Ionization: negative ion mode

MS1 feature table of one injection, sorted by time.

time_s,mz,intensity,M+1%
1009,961.643,2.6e1,-
1009,1026.558,1.7e1,-
1010,1109.779,2.4e1,-
1010,569.449,2.4e1,-
1010,293.170,2.3e1,-
1010,655.509,5.7e1,-
1010,727.496,5.5e1,-
1010,1035.724,4.8e1,76
1010,793.617,4.4e1,-
1011,924.647,3.2e1,-
1011,955.674,3.1e1,-
1011,782.621,2.7e1,-
1011,134.860,5.5e1,-
1011,926.670,5.4e1,-
1011,767.605,4.1e1,-
1011,1066.783,3.9e1,-
1011,947.689,3.8e1,-
1011,965.660,2.8e1,-
1011,938.680,2.4e1,-
1011,221.842,2.1e1,-
1012,935.664,4.4e1,-
1012,781.632,3.5e1,-
1012,1020.717,3.4e1,-
1012,865.641,3.0e1,-
1012,839.615,2.3e1,-
1012,944.689,5.3e1,-
1012,946.680,3.7e1,-
1012,934.678,3.5e1,-
1012,219.847,3.4e1,-
1012,113.926,3.4e1,-
1012,1033.722,2.9e1,-
1012,865.656,2.7e1,-
1012,948.670,2.7e1,-
1012,433.338,1.7e1,-
1013,117.923,4.7e1,-
1013,492.097,2.7e1,-
1013,777.618,2.5e1,-
1013,1109.748,2.4e1,-
1013,1013.755,1.6e1,-
1013,568.431,2.9e1,-
1014,994.725,5.0e1,-
1014,1093.763,2.4e1,-
1014,877.645,2.0e1,-
1014,118.897,1.7e1,-
1014,101.933,3.3e1,-
1014,920.674,2.8e1,-
1014,973.672,2.8e1,-
1014,395.261,2.3e1,-
1014,964.699,1.7e1,-
1015,795.609,5.6e1,-
1015,686.503,4.7e1,-
1015,1037.729,4.6e1,-
1015,898.668,3.5e1,-
1015,264.167,2.1e1,-
1015,1051.763,4.7e1,-
1015,627.437,4.2e1,-
1016,1063.759,4.3e1,-
1016,695.523,3.9e1,-
1016,928.675,3.7e1,-
1016,802.593,3.3e1,-
1016,936.647,2.9e1,-
1016,1067.761,2.8e1,-
1016,851.623,2.6e1,-
1016,528.437,2.5e1,-
1017,926.658,4.3e1,-
1017,200.857,4.1e1,-
1017,950.660,2.2e1,-
1017,153.866,1.5e1,-
1017,711.500,5.3e1,-
1017,933.675,5.1e1,-
1017,927.671,5.0e1,-
1017,1035.734,4.3e1,-
1017,117.920,3.7e1,-
1017,406.268,3.3e1,-
1017,782.626,2.8e1,-
1017,199.851,2.7e1,-
1017,1052.769,2.6e1,-
1018,1066.788,4.5e1,-
1018,533.456,4.4e1,-
1018,775.621,3.6e1,-
1018,668.517,2.8e1,-
1018,293.180,2.7e1,-
1018,672.503,3.8e1,-
1018,800.602,2.5e1,-
1018,137.896,2.0e1,-
1019,905.677,5.1e1,-
1019,819.595,3.6e1,-
1019,843.616,3.1e1,-
1019,453.320,3.0e1,-
1019,787.624,2.8e1,-
1019,132.905,1.9e1,-
1019,677.358,1.7e1,-
1019,994.730,4.5e1,-
1019,779.629,3.7e1,-
1020,965.661,2.5e1,-
1021,135.893,5.1e1,-
1021,993.714,5.0e1,-
1021,509.333,4.8e1,-
1021,846.612,4.7e1,-
1021,1037.723,4.0e1,-
1021,1047.748,2.8e1,-
1021,1035.718,5.3e1,-
1021,438.336,4.9e1,-
1021,803.602,3.5e1,-
1021,349.233,3.5e1,-
1021,523.351,3.4e1,-
1021,977.706,3.2e1,-
1021,960.685,3.2e1,-
1021,219.843,3.0e1,-
1021,802.583,2.6e1,-
1021,1091.764,2.5e1,-
1021,907.633,2.5e1,-
1022,946.706,4.0e1,-
1022,1080.774,3.5e1,-
1022,882.661,2.8e1,-
1022,978.698,2.5e1,-
1022,178.845,1.9e1,-
1022,890.690,5.7e1,-
1022,953.659,4.8e1,-
1022,951.650,4.6e1,-
1022,801.592,4.5e1,-
1022,759.581,3.5e1,-
1022,958.669,3.3e1,-
1022,643.442,2.5e1,-
1023,843.592,5.2e1,-
1023,745.587,4.6e1,-
1023,712.535,4.0e1,-
1023,991.704,3.4e1,-
1023,577.443,3.3e1,-
1023,1024.737,3.1e1,-
1023,798.579,3.0e1,-
1023,1047.724,2.8e1,-
1023,938.667,2.5e1,-
1023,453.414,5.1e1,-
1023,881.639,4.4e1,-
1023,938.690,3.5e1,-
1023,1105.811,3.4e1,-
1023,199.854,3.4e1,-
1023,1053.759,2.6e1,-
1023,849.600,2.1e1,-
1023,1180.831,2.0e1,-
1024,993.726,5.0e1,-
1024,164.835,4.4e1,-
1024,897.666,3.9e1,-
1024,101.934,3.7e1,-
1024,747.594,3.5e1,-
1024,1135.814,3.5e1,-
1024,760.622,1.6e1,-
1024,1035.738,5.7e1,-
1024,714.500,3.8e1,-
1024,765.602,3.1e1,-
1024,1048.749,2.0e1,-
1025,775.578,4.8e1,-
1025,979.692,2.9e1,-
1025,1093.794,2.1e1,-
1025,1084.754,1.7e1,-
1026,677.408,5.7e1,-
1026,1179.812,4.1e1,-
1026,935.662,3.9e1,-
1026,960.668,2.6e1,-
1026,737.519,2.6e1,-
1026,999.593,2.1e1,-
1026,686.504,5.5e1,-
1026,144.922,5.0e1,-
1026,1093.762,2.5e1,-
1026,178.841,1.8e1,-
1027,789.569,5.4e1,-
1027,957.695,3.7e1,-
1027,586.357,2.9e1,-
1027,746.590,2.9e1,-
1027,705.550,3.2e1,-
1027,649.239,3.1e1,-
1027,995.727,3.1e1,-
1027,581.269,2.4e1,-
1028,349.233,4.5e1,-
1028,959.682,3.6e1,-
1028,1037.765,3.5e1,-
1028,794.624,2.6e1,-
1028,249.149,2.2e1,-
1028,486.283,1.4e1,-
1028,955.678,3.9e1,-
1029,672.503,4.7e1,-
1029,585.385,4.7e1,-
1029,406.272,3.9e1,-
1029,878.663,2.1e1,-
1029,113.924,3.9e1,-
1029,1009.736,3.8e1,-
1029,617.567,1.9e1,-
1030,735.563,5.2e1,-
1030,577.441,4.5e1,-
1030,118.899,4.4e1,-
1030,1036.742,4.3e1,-
1030,601.384,2.9e1,-
1030,1081.769,2.6e1,-
1030,950.686,2.5e1,-
1030,969.676,2.2e1,-
1030,1006.718,5.3e1,-
1030,759.591,4.6e1,-
1030,921.666,4.4e1,-
1030,897.649,4.4e1,-
1030,963.682,3.3e1,-
1030,199.855,2.5e1,-
1030,339.202,2.4e1,-
1030,882.666,2.2e1,-
1031,947.657,4.4e1,-
1031,924.664,4.2e1,-
1031,1033.724,3.6e1,71
1031,1181.860,2.7e1,-
1031,1083.734,2.3e1,-
1031,1179.836,5.7e1,88
1031,1135.831,3.3e1,-
1031,395.257,2.7e1,-
1031,849.624,2.2e1,-
1031,813.621,1.8e1,-
1032,369.297,3.1e1,-
1032,791.574,1.9e1,-
1032,1035.718,5.4e1,-
1032,453.345,5.1e1,-
1032,933.673,4.9e1,-
1032,993.712,4.8e1,-
1032,806.601,4.1e1,-
1032,1019.721,3.5e1,-
1032,234.822,3.3e1,-
1032,717.486,3.3e1,-
1032,1091.794,2.6e1,-
1032,1001.618,2.3e1,-
1032,1092.752,1.9e1,-
1033,974.665,2.3e1,-
1034,833.592,4.2e1,-
1034,1107.817,3.3e1,-
1034,406.267,3.3e1,-
1034,832.603,5.4e1,-
1034,1064.763,3.0e1,-
1034,1061.754,2.6e1,-
1034,170.834,2.4e1,-
1035,914.676,5.5e1,-
1035,932.693,4.6e1,-
1035,686.506,3.9e1,-
1035,878.637,2.6e1,-
1035,990.703,2.0e1,-
1035,264.164,2.0e1,-
1035,714.503,4.6e1,-
1035,1022.755,4.6e1,-
1035,940.685,3.9e1,-
1035,923.647,3.7e1,-
1035,1037.722,3.3e1,-
1035,1033.753,2.3e1,-
1035,704.510,2.0e1,-
1035,1110.805,1.4e1,-
1036,848.619,4.7e1,-
1036,733.573,3.8e1,-
1036,816.610,3.6e1,-
1036,234.815,3.5e1,-
1036,1020.722,3.1e1,-
1036,172.834,3.0e1,-
1036,833.643,2.7e1,-
1036,713.181,2.1e1,-
1036,1010.733,1.9e1,-
1036,788.587,4.4e1,-
1036,628.440,2.8e1,-
1036,777.608,2.3e1,-
1036,497.328,2.2e1,-
1036,705.563,2.0e1,-
1037,960.689,2.9e1,-
1037,820.607,2.6e1,-
1037,978.704,2.4e1,-
1037,201.859,2.3e1,-
1037,1011.703,1.8e1,-
1037,681.519,5.3e1,-
1037,843.595,2.8e1,-
1037,791.622,2.8e1,-
1038,349.236,5.4e1,-
1038,869.638,4.9e1,-
1038,926.672,3.6e1,-
1038,753.561,3.1e1,-
1038,493.344,2.9e1,-
1038,746.592,2.5e1,-
1038,832.611,4.8e1,-
1038,946.678,4.4e1,-
1038,574.429,3.3e1,-
1038,153.870,2.6e1,-
1038,339.195,2.5e1,-
1039,867.629,3.4e1,-
1039,1073.764,1.9e1,-
1039,1048.767,1.9e1,-
1039,349.241,5.2e1,-
1039,818.566,4.2e1,-
1039,483.343,2.3e1,-
1040,1063.759,5.4e1,-
1040,815.608,4.3e1,-
1040,438.346,3.0e1,-
1040,779.614,2.9e1,-
1040,714.506,4.9e1,-
1040,897.662,4.4e1,-
1040,774.617,2.8e1,-
1040,908.656,2.0e1,-
1040,710.583,1.9e1,-
1041,164.836,3.6e1,-
1041,841.634,2.7e1,-
1041,868.673,2.2e1,-
1041,1006.712,5.7e1,-
1041,682.514,3.6e1,-
1041,132.901,3.3e1,-
1041,991.712,3.2e1,-
1041,219.839,2.6e1,-
1042,815.591,3.6e1,-
1042,120.894,1.4e1,-
1042,805.612,5.3e1,-
1042,958.684,3.9e1,-
1042,963.660,2.1e1,-
1043,875.662,4.7e1,-
1043,483.336,3.1e1,-
1043,172.834,3.0e1,-
1043,615.429,2.3e1,-
1043,947.679,5.5e1,-
1043,1035.733,5.4e1,-
1043,727.484,5.3e1,-
1043,117.924,5.1e1,-
1043,681.520,4.6e1,-
1043,891.665,4.3e1,-
1043,1009.747,3.9e1,-
1043,975.676,3.7e1,82
1043,798.601,3.6e1,-
1043,1093.771,3.5e1,-
1043,574.440,3.3e1,-
1043,979.682,3.2e1,-
1043,1024.719,2.7e1,-
1043,827.627,2.6e1,-
1043,249.156,2.1e1,-
1044,803.562,5.1e1,-
1044,961.651,4.5e1,-
1044,938.677,4.2e1,-
1044,1105.813,4.0e1,-
1044,898.672,3.4e1,-
1044,543.437,2.8e1,-
1044,713.182,2.6e1,-
1044,925.654,5.1e1,-
1044,113.926,4.6e1,-
1044,946.690,4.3e1,-
1044,974.668,3.3e1,-
1045,948.685,3.7e1,-
1045,585.417,3.7e1,-
1045,1033.723,3.0e1,93
1045,907.665,2.9e1,-
1045,853.668,2.8e1,-
1045,1037.752,2.6e1,-
1045,1010.731,2.0e1,-
1045,854.651,1.9e1,-
1045,170.834,3.4e1,-
1045,951.664,2.8e1,-
1045,779.628,2.5e1,-
1045,1081.798,2.3e1,-
1046,667.506,5.5e1,-
1046,957.683,4.0e1,-
1046,922.651,2.7e1,-
1046,264.167,2.1e1,-
1046,995.720,1.9e1,-
1046,925.674,4.4e1,60
1046,1031.717,2.5e1,-
1046,867.607,2.4e1,-
1046,908.640,2.3e1,-
1046,168.836,2.2e1,-
1046,682.493,2.0e1,-
1047,939.667,5.5e1,-
1047,782.632,4.6e1,-
1047,924.682,3.9e1,-
1047,1009.720,3.6e1,-
1047,799.608,3.5e1,-
1047,934.666,2.6e1,-
1047,174.831,2.0e1,-
1047,1110.769,1.4e1,-
1047,700.515,5.3e1,-
1047,1022.731,5.2e1,-
1047,973.670,5.1e1,-
1047,925.224,2.4e1,-
1047,339.203,2.3e1,-
1048,349.236,5.3e1,-
1048,1080.774,3.2e1,-
1048,569.345,1.6e1,-
1048,940.671,4.3e1,-
1048,649.524,2.0e1,-
1049,847.617,4.4e1,-
1049,199.853,3.8e1,-
1049,994.733,3.3e1,-
1049,962.682,2.7e1,-
1049,741.508,4.3e1,-
1049,627.454,4.2e1,-
1049,818.582,3.0e1,-
1049,628.449,2.1e1,-
1050,905.676,5.6e1,-
1050,941.672,4.6e1,-
1050,796.605,3.4e1,-
1050,876.652,2.4e1,-
1050,851.631,1.9e1,-
1050,914.656,5.6e1,-
1050,961.675,3.9e1,-
1050,773.581,3.7e1,-
1050,164.836,3.5e1,-
1050,788.573,3.3e1,-
1050,1036.756,3.2e1,-
